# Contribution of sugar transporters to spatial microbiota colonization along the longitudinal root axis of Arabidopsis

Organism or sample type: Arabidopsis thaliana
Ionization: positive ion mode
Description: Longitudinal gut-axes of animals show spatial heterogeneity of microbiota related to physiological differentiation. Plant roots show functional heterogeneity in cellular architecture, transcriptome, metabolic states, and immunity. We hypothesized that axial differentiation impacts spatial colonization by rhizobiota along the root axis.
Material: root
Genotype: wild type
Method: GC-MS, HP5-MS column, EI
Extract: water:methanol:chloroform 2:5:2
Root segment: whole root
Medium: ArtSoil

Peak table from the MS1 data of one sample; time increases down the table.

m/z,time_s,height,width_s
72.039,668,1.3e4,2
93.542,668,6.0e3,2
134.043,668,5.6e3,3
115.004,668,5.2e3,2
66.023,668,8.4e3,2
159.083,668,6.4e3,2
228.124,668,5.0e3,2
71.031,668,3.7e3,2
140.053,668,3.2e4,3
214.073,668,2.8e4,2
121.537,668,1.4e4,2
112.058,668,1.3e4,2
154.069,668,1.2e4,2
155.076,668,6.2e3,2
107.540,668,6.0e3,2
114.039,668,6.0e3,2
273.122,668,5.9e3,2
80.048,668,5.6e3,4
67.047,668,3.6e3,1
78.030,669,5.8e3,31
283.155,669,4.2e3,2
61.011,669,2.3e4,3
237.117,669,6.2e3,2
94.065,669,5.9e3,2
97.088,669,3.9e3,2
96.081,669,2.2e4,2
82.065,669,7.0e3,2
76.027,669,1.3e4,5
116.044,669,3.6e3,5
276.110,670,2.6e4,2
186.060,670,2.5e4,2
248.116,670,8.6e3,2
173.088,670,8.6e3,2
130.052,670,7.7e3,2
129.069,670,6.1e3,4
201.083,670,5.9e3,1
145.091,670,4.5e3,2
139.086,670,4.1e3,3
140.087,672,4.8e3,1
232.120,672,8.1e3,2
247.132,672,6.4e3,2
68.050,672,5.1e3,2
216.089,672,3.0e4,2
100.058,672,2.1e4,2
246.135,672,2.0e4,2
142.069,672,1.5e4,2
143.055,672,1.5e4,2
172.098,672,1.3e4,2
133.047,672,1.2e4,2
130.054,672,1.2e4,2
131.041,672,1.1e4,4
214.105,672,5.9e3,1
117.050,672,5.1e3,2
146.082,672,5.0e3,2
144.062,672,4.6e3,2
219.104,672,3.7e3,2
132.043,672,3.6e3,2
221.087,672,6.1e3,2
97.101,675,1.4e4,2
155.107,675,1.3e4,2
173.100,675,1.2e4,2
83.051,675,7.1e3,2
229.163,675,5.8e3,2
69.070,675,5.0e3,2
159.083,675,5.0e3,2
111.117,675,4.5e3,2
231.143,675,4.3e3,2
245.158,675,4.1e3,2
174.102,675,3.9e3,3
117.038,676,9.7e3,2
157.072,676,8.9e3,2
109.101,676,5.8e3,2
213.132,676,5.6e3,2
143.053,676,5.3e3,2
127.112,676,4.2e3,2
139.112,676,4.2e3,2
171.078,676,1.7e4,2
100.022,676,8.5e3,2
329.143,676,5.2e3,2
199.073,676,4.7e3,2
146.062,678,5.7e3,1
155.100,678,4.0e3,4
278.207,680,1.3e4,2
221.086,680,9.9e3,2
120.081,680,5.3e3,2
117.038,681,5.5e3,2
239.056,683,1.0e4,1
342.151,683,5.0e3,1
148.067,684,1.6e4,19
117.037,685,7.1e3,2
130.052,685,4.0e3,2
292.135,685,2.6e4,2
220.096,685,1.1e4,2
217.108,685,7.5e3,2
205.107,685,6.6e3,2
221.092,685,3.9e3,2
228.067,687,9.1e3,2
156.079,687,3.6e3,2
220.102,688,8.8e3,2
218.104,688,6.9e3,2
267.002,690,7.3e3,2
207.034,690,2.5e4,2
295.105,690,1.9e4,2
341.020,690,1.7e4,2
355.072,690,1.5e4,2
281.053,690,7.3e3,2
324.989,690,7.0e3,2
219.124,690,5.7e3,2
267.086,691,5.1e3,2
78.024,692,7.2e3,19
217.079,694,2.0e4,1
220.096,694,9.2e3,2
117.038,694,5.9e3,2
130.064,694,3.9e3,4
292.136,694,2.0e4,2
205.108,694,4.9e3,2
127.025,695,3.9e3,50
169.116,696,4.8e3,2
247.119,698,4.0e3,2
288.110,698,6.1e3,2
129.076,698,5.4e3,2
304.105,698,5.0e3,2
89.042,698,5.0e3,2
170.064,698,4.8e3,2
198.059,698,1.4e4,2
156.053,698,7.0e3,1
75.105,698,4.9e3,29
186.061,698,3.7e3,2
131.039,699,7.3e3,2
91.055,700,1.5e4,2
250.127,700,1.2e4,2
130.067,700,5.4e3,2
147.174,700,4.2e3,4
133.089,700,3.6e4,2
84.045,700,1.7e4,2
105.070,700,1.4e4,2
132.081,700,1.1e4,2
146.097,700,8.5e3,2
103.055,700,6.9e3,2
114.074,700,5.9e3,2
104.062,700,5.0e3,2
158.065,700,4.0e3,2
117.061,700,4.0e3,2
102.071,700,3.9e3,2
159.072,700,3.7e3,2
144.081,700,3.7e3,2
299.073,701,7.8e3,2
100.057,701,3.7e3,3
184.041,702,4.4e3,2
272.126,702,3.9e3,2
66.021,704,4.1e3,102
147.174,705,4.0e3,2
78.025,708,7.0e3,84
129.046,708,4.4e3,3
61.011,708,5.0e3,4
215.104,708,3.7e3,2
132.081,708,3.6e3,2
116.055,708,2.2e4,2
130.035,708,1.5e4,2
74.046,708,1.3e4,3
131.073,708,8.5e3,3
128.053,708,5.9e3,3
100.057,708,5.7e3,2
143.064,708,5.5e3,2
118.067,708,4.0e3,2
69.043,708,3.6e3,3
244.085,708,5.0e3,2
306.151,709,1.8e4,2
205.107,709,9.3e3,2
234.111,709,8.3e3,2
133.047,709,3.8e3,4
133.016,709,4.1e3,5
191.092,709,4.8e3,3
217.108,710,2.0e4,1
218.113,710,7.0e3,1
155.089,711,1.0e4,2
211.002,712,7.0e3,4
217.108,712,1.8e4,2
156.085,714,4.0e4,2
157.089,714,1.2e4,2
116.055,714,5.0e3,2
342.152,715,2.1e4,2
239.056,715,1.8e4,1
244.119,716,7.1e3,3
217.108,718,2.2e4,1
292.135,718,4.1e3,2
170.077,720,3.6e3,1
89.041,723,3.7e3,2
130.079,723,1.5e4,1
320.154,723,1.4e4,2
77.024,723,1.2e4,83
202.108,723,9.8e3,2
113.066,723,6.7e3,2
101.063,723,6.5e3,2
159.075,723,5.3e3,1
98.043,723,5.3e3,2
321.161,723,5.1e3,2
151.041,723,4.9e3,2
103.017,723,4.4e3,2
244.120,723,4.3e3,2
83.040,723,4.2e3,1
216.085,723,4.1e3,2
140.053,723,3.4e4,2
204.099,723,3.3e4,2
258.099,723,3.0e4,2
158.068,723,2.9e4,2
174.095,723,2.7e4,2
133.016,723,2.6e4,2
133.047,723,2.5e4,2
131.037,723,2.3e4,2
221.085,723,1.6e4,2
214.073,723,1.5e4,2
132.032,723,1.4e4,2
245.126,723,1.3e4,2
114.072,723,1.1e4,2
274.130,723,1.1e4,2
72.039,723,1.0e4,2
61.011,723,8.9e3,2
112.058,723,8.3e3,2
117.035,723,8.0e3,2
150.051,723,7.7e3,2
186.061,723,6.7e3,2
115.078,723,5.5e3,2
276.114,723,5.3e3,2
134.038,723,5.2e3,1
189.080,723,4.9e3,2
332.119,723,4.1e3,2
163.097,723,3.8e3,2
189.078,724,5.0e3,1
217.108,724,1.5e4,2
146.082,724,4.4e3,1
267.088,726,2.5e4,2
223.098,726,1.9e4,2
193.068,726,1.0e4,2
282.111,726,5.0e3,2
80.049,729,1.8e4,2
83.074,729,1.7e4,2
108.081,729,1.7e4,2
94.066,729,1.5e4,2
192.121,729,1.4e4,2
69.069,729,1.2e4,2
93.070,729,1.2e4,2
185.124,729,9.8e3,2
134.097,729,9.2e3,2
109.089,729,4.4e3,2
110.097,729,2.7e4,2
82.065,729,2.5e4,2
218.104,729,2.5e4,2
170.100,729,1.2e4,2
67.054,729,1.2e4,2
136.112,729,9.4e3,2
97.089,729,9.4e3,2
81.065,729,7.8e3,2
122.097,729,7.5e3,2
91.054,729,7.4e3,2
95.083,729,6.6e3,2
87.027,729,4.3e3,2
62.017,729,6.4e3,2
119.085,729,3.6e3,2
188.094,732,4.9e3,2
188.093,732,4.5e3,1
217.108,733,6.0e3,2
197.111,733,7.0e3,2
86.042,733,4.3e3,2
174.114,733,2.4e4,2
333.139,733,6.0e3,2
226.127,735,6.1e3,2
117.037,736,2.3e4,2
257.195,736,1.3e4,2
129.038,736,8.1e3,2
133.037,743,5.1e3,3
83.014,743,5.0e3,2
221.085,743,2.8e4,2
400.987,743,2.7e4,1
281.052,743,2.6e4,1
231.124,743,1.3e4,2
69.033,743,1.2e4,2
267.001,743,1.0e4,2
217.108,743,9.6e3,2
415.038,743,8.7e3,1
326.969,743,8.6e3,1
189.076,743,6.6e3,2
358.069,743,6.1e3,2
207.034,743,5.4e3,5
117.037,743,5.1e3,3
384.957,743,5.0e3,2
205.107,743,4.3e3,2
333.139,743,4.0e3,2
157.070,743,3.6e3,1
204.101,749,4.3e3,4
217.108,751,2.7e4,2
307.158,751,6.9e3,2
245.104,751,2.9e4,2
69.033,751,8.3e3,2
221.086,752,4.7e3,6
148.067,753,2.8e4,3
333.149,753,1.8e4,1
114.074,753,1.1e4,1
316.123,753,9.3e3,1
204.109,753,7.0e3,2
244.091,753,6.6e3,2
134.072,753,5.2e3,2
100.021,753,4.9e3,2
146.080,753,4.4e3,2
229.119,753,4.0e3,1
125.054,753,3.9e3,2
191.095,753,3.6e3,2
131.075,753,3.6e4,1
100.058,753,3.6e4,1
202.073,753,3.3e4,1
159.082,753,3.0e4,1
149.054,753,2.7e4,2
117.081,753,2.4e4,1
189.093,753,2.3e4,1
348.173,753,1.8e4,1
131.035,753,1.7e4,2
215.104,753,1.5e4,2
142.084,753,1.4e4,1
243.100,753,1.4e4,1
190.097,753,1.3e4,1
128.053,753,1.1e4,2
259.122,753,1.1e4,1
130.043,753,1.1e4,2
115.072,753,9.9e3,1
144.051,753,9.5e3,1
216.094,753,9.2e3,2
118.079,753,8.0e3,1
172.091,753,7.7e3,2
72.039,753,7.2e3,2
61.011,753,7.1e3,2
169.079,753,6.5e3,1
129.050,753,6.5e3,1
143.074,753,6.5e3,1
203.082,753,6.5e3,2
101.057,753,4.7e3,1
260.120,753,4.5e3,1
90.073,753,4.4e3,1
174.080,753,4.2e3,1
150.052,753,4.0e3,2
103.020,753,3.7e3,1
336.162,753,3.6e3,1
103.057,753,7.6e3,3
305.143,753,7.4e3,2
408.202,753,6.9e3,2
246.112,753,6.5e3,1
271.084,753,4.7e3,2
307.158,753,5.9e3,2
451.079,754,3.6e3,2
174.113,757,6.3e3,2
197.133,759,4.2e3,2
277.148,762,5.1e3,2
307.159,762,2.2e4,2
103.057,762,1.8e4,2
189.077,762,1.0e4,2
205.106,762,4.5e3,2
129.039,762,9.4e3,2
169.105,762,7.6e3,2
117.038,762,7.4e3,2
303.145,762,7.1e3,1
187.116,762,6.1e3,1
204.101,762,6.1e3,2
147.174,762,4.1e3,9
133.050,762,3.7e3,3
74.046,764,1.8e4,5
139.069,764,1.0e4,3
140.056,764,7.1e3,3
128.054,764,4.0e3,3
117.048,764,3.8e3,2
155.100,764,3.4e4,3
84.045,764,2.9e4,3
157.085,764,2.5e4,3
116.053,764,1.8e4,3
229.120,764,1.6e4,3
158.071,764,1.6e4,3
131.075,764,1.5e4,3
90.074,764,1.3e4,3
275.128,764,8.1e3,2
145.092,764,7.2e3,3
61.011,764,6.1e3,4
160.079,764,5.3e3,3
72.039,764,4.7e3,3
142.069,764,3.8e3,3
172.102,764,3.7e3,3
83.061,764,1.8e4,3
230.112,764,7.8e3,3
258.102,764,6.4e3,3
115.047,764,4.3e3,4
130.058,765,5.0e3,3
133.033,765,3.9e3,1
220.095,765,7.1e3,2
268.084,766,2.1e4,2
116.085,766,3.9e3,1
199.127,766,5.4e3,2
221.134,767,4.9e3,2
277.199,767,2.2e4,2
292.224,767,9.0e3,2
129.039,767,3.5e4,1
288.123,767,1.2e4,1
306.152,767,1.2e4,1
217.108,767,1.1e4,2
